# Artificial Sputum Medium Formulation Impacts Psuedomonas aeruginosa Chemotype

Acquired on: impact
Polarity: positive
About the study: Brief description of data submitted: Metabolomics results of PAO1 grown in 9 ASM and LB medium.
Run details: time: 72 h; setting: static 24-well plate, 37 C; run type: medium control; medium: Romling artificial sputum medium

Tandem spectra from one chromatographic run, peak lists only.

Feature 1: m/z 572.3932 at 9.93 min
# High
460.2665 461.2980 572.3919
# Mid
247.1033 248.0910 248.1280 331.2341 400.2462 512.3679 513.3761

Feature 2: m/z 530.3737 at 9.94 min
# High
530.3737
# Mid
269.1289
# Low
241.1306 257.1404 270.1360 283.2625 388.2018 402.2178 403.2249 528.3547

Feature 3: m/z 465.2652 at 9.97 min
# High
463.3329 465.2644
# Mid
210.1014 239.0816 254.1571 351.2085 352.2099 374.2116
# Low
303.1537 324.1993

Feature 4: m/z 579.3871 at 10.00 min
# High
577.3716 579.3858
# Mid
327.1658 465.2474 466.2510 467.2598 468.2719
# Low
434.2903 519.2612 577.5114

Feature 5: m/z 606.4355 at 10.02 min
# High
217.1228 258.1492 276.1595 322.1642 336.1819 434.2917 606.4352
# Mid
235.1329 435.2936 494.3130

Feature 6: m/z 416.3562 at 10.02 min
# High
121.1024 264.0874 307.1477 319.1448 321.3177 338.3416 363.2083 398.3813
# Mid
149.1414 320.1470

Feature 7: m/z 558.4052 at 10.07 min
# High
558.4052
# Mid
519.2647
# Low
139.1164 285.1731 297.1620 299.1752 430.2500 431.2603 520.2655 556.3925

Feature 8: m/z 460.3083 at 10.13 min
# High
361.1906 362.1944 460.3073
# Mid
275.0830 304.1209 332.1544 333.1606 348.1843 349.1908 403.2392

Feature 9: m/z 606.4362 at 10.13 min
# High
276.1589 322.1647 434.2903
# Mid
304.1548 323.1681 435.2931 546.4171 606.4358
# Low
235.1333 547.4166

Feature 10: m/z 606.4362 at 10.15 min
# High
276.1588 322.1652 434.2918 606.4340
# Mid
277.1622 304.1550 323.1682 388.2843 435.2935 546.4156

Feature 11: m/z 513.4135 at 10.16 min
# High
513.4120
# Mid
251.0467 316.1013 363.1752 419.2462 511.4042
# Low
81.0712 137.1458 181.0487 195.0649

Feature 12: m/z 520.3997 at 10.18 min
# High
250.1437 278.1396 520.4003
# Mid
149.0966 190.1225 191.1070 232.1324 251.1469 296.1518 408.2769

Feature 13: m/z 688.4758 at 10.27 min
# High
688.4738
# Mid
251.0921 308.1511 422.2876 576.3531 628.4565 629.4610 686.4580
# Low
423.2903 516.3315

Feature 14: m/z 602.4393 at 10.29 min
# High
600.4244 602.4392
# Mid
488.2991 489.3027 490.3136
# Low
225.0780 345.2906 376.1749 378.1880 491.3132

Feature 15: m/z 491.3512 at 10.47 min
# High
267.1008 378.2188 379.2242 392.2347 491.3512
# Mid
265.0970 268.1044 364.2146 365.2212 393.2362

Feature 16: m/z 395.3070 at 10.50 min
# High
91.0552 395.3064
# Mid
105.0710 106.0807 124.0736 210.0899 226.1101 227.1176 393.2070
# Low
118.0665

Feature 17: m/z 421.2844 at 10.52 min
# High
251.0808 308.1526 321.1596 421.2846
# Mid
252.0858 309.1599 322.1657 350.1988 351.2027
# Low
238.0737

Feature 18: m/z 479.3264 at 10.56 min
# High
252.0661 255.0760 267.0764 365.1867 366.1931 367.1974 379.2021 479.3274
# Mid
351.2058 433.2623

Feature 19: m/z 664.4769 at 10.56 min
# High
664.4793
# Mid
278.1396 380.2112 440.2286 492.3314 552.3571 553.3603 662.4967
# Low
324.1454 372.2605

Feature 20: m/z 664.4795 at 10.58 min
# High
552.3527 664.4810
# Mid
278.1367 380.2063 440.2279 495.2683 550.3739 551.3277 553.3602 662.5010

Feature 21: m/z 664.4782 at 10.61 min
# High
552.3491 662.4969 664.4812
# Mid
312.1143 492.3324 495.2679 496.2805 551.3226 553.3547 607.3810

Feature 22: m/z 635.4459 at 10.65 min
# High
633.4368 635.4503
# Mid
521.3127 523.3275 524.3248
# Low
142.0882 353.2327 409.1877 522.3090 577.3846

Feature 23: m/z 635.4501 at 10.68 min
# High
521.3112 633.4316 633.4725 635.4478
# Mid
522.3135 523.3240
# Low
156.0804 404.2525 467.2870 599.5145

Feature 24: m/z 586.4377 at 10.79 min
# High
586.4357
# Mid
584.4237
# Low
329.2045 349.1907 460.3011 473.2773 475.3400 525.8980 544.9130 561.9103

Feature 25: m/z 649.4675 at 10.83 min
# High
647.4509 649.4655
# Mid
190.1208 213.0757 286.1457 304.1551 535.3264 537.3442 589.4440
# Low
525.8910

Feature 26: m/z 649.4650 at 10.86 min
# High
211.0603 213.0757 647.4519 649.4656
# Mid
525.8998 535.3302 536.3318 537.3342 587.4233 589.4451

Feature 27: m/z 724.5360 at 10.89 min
# High
724.5334
# Mid
240.1589 463.3313 467.3762 468.2994
# Low
99.1178 383.2384 464.3390 638.4938 685.4418

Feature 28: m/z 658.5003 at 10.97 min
# High
656.4885 658.4999
# Mid
225.0755 544.3643 546.3808
# Low
432.2302 436.2625 489.3185 547.3756 601.4525

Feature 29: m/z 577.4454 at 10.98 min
# High
575.4250 577.4465
# Mid
182.1905 233.1216 295.1871 463.3127 518.4300 575.3734
# Low
156.1743 174.1295

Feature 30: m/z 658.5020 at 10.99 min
# High
658.5015
# Mid
546.3770 656.4883
# Low
207.0665 434.2498 435.2577 489.3232 544.3597 545.3618 547.3803

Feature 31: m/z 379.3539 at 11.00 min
# High
379.3541
# Mid
191.0693 267.2308 323.2911
# Low
137.0187 262.0829 268.2410 308.1535 323.1303 324.3031

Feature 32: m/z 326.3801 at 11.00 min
# High
326.3787
# Mid
186.2215
# Low
59.0804 98.0979 123.0413 184.2064 187.2262 223.9754 286.9878

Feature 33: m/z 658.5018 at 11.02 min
# High
658.5009
# Mid
546.3779
# Low
207.0633 225.0762 243.0853 260.1667 322.1330 416.2324 434.2478 547.3820

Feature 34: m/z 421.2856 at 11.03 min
# High
251.0808 309.1566 321.1614
# Mid
252.0858 308.1526 310.1600 350.1994 351.2057 363.2065 421.2896

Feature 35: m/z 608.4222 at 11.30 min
# High
608.4225
# Mid
525.8984 526.9003 543.9119
# Low
157.0911 313.9203 523.9048 529.9002 544.9198 561.9180

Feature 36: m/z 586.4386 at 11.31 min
# High
474.3154 530.3769 586.4355
# Mid
362.1889 418.2550 475.3187 526.9033 529.8912 531.3743 543.9111

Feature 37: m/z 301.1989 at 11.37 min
# High
301.2006
# Low
259.0841

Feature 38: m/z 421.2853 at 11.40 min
# High
251.0822 252.0848 321.1592
# Mid
95.0871 309.1567 322.1659 350.1947 350.2491 351.2054 421.2896

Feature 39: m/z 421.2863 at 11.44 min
# High
251.0806 321.1644 351.2010
# Mid
203.0483 221.0514 223.0831 252.0873 308.1561 363.1812 363.2113

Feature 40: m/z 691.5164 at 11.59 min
# High
691.5115
# Mid
163.1265 465.2496 467.2628 577.3718 578.3740 579.3840 689.4968
# Low
447.2118 580.3853

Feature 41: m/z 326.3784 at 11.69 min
# High
326.3771
# Mid
186.2212
# Low
85.1016 98.9886 137.1106 157.0905 187.2268 223.9806 227.0913 245.9584

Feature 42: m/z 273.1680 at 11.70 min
# High
273.1680
# Mid
145.9954 172.0768 186.2192 230.1430 232.0629 271.1878

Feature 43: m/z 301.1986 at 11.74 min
# High
301.1991
# Mid
123.1195 142.0749 159.1168 199.1168 241.2395 299.1805
# Low
117.0683 119.0881 177.0770

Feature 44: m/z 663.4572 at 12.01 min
# High
439.2088 495.2671 496.2719 551.3298 552.3323 607.3918 608.3975 663.4620
# Mid
440.2079 497.2721

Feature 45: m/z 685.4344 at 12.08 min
# High
685.4346
# Low
219.1805

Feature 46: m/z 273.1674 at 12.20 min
# High
273.1674
# Mid
91.0530 132.0900 144.9908 191.0298 197.1179 215.1276 232.0624 233.0682 245.1468

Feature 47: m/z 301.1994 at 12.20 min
# High
301.1980
# Mid
69.0731 109.1020 115.0718 132.0881 181.1243 219.1107 237.1648 240.2317

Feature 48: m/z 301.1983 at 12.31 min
# High
301.1983
# Mid
118.0786 205.1628 282.1331
# Low
183.1772 241.1212

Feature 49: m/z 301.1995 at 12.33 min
# High
301.1991
# Mid
240.2354
# Low
185.0759 212.2350 275.1768

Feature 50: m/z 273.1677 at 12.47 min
# High
232.0626 273.1675
# Mid
118.9698
# Low
129.0606 221.1196 233.0661

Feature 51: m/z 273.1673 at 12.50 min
# High
232.0620 273.1679
# Mid
118.9749 144.9928 172.0025 234.0633

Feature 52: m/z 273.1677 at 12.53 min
# High
232.0617 273.1665
# Mid
126.0553 144.9924 155.1176 160.0721 175.0654 188.1101 250.0690 253.1406

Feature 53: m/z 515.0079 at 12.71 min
# High
104.9929 186.9949 268.9986
# Mid
187.9984
# Low
270.0017

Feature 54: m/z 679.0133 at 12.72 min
# High
186.9952 268.9982
# Mid
104.9927 270.0022 433.0041
# Low
187.9995 271.0041 351.0015

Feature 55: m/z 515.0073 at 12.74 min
# High
104.9926 186.9950 268.9980
# Mid
187.9978
# Low
270.0009

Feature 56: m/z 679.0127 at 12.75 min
# High
186.9951 268.9978
# Mid
104.9931 433.0043
# Low
210.0504 270.0014 351.0007 515.0071

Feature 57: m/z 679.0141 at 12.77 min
# High
186.9952 268.9981
# Mid
104.9927 270.0001 351.0037 433.0051
# Low
187.9989 352.0082

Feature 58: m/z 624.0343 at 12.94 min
# High
622.0292
# Mid
540.0063
# Low
475.9953 477.9920 624.0345
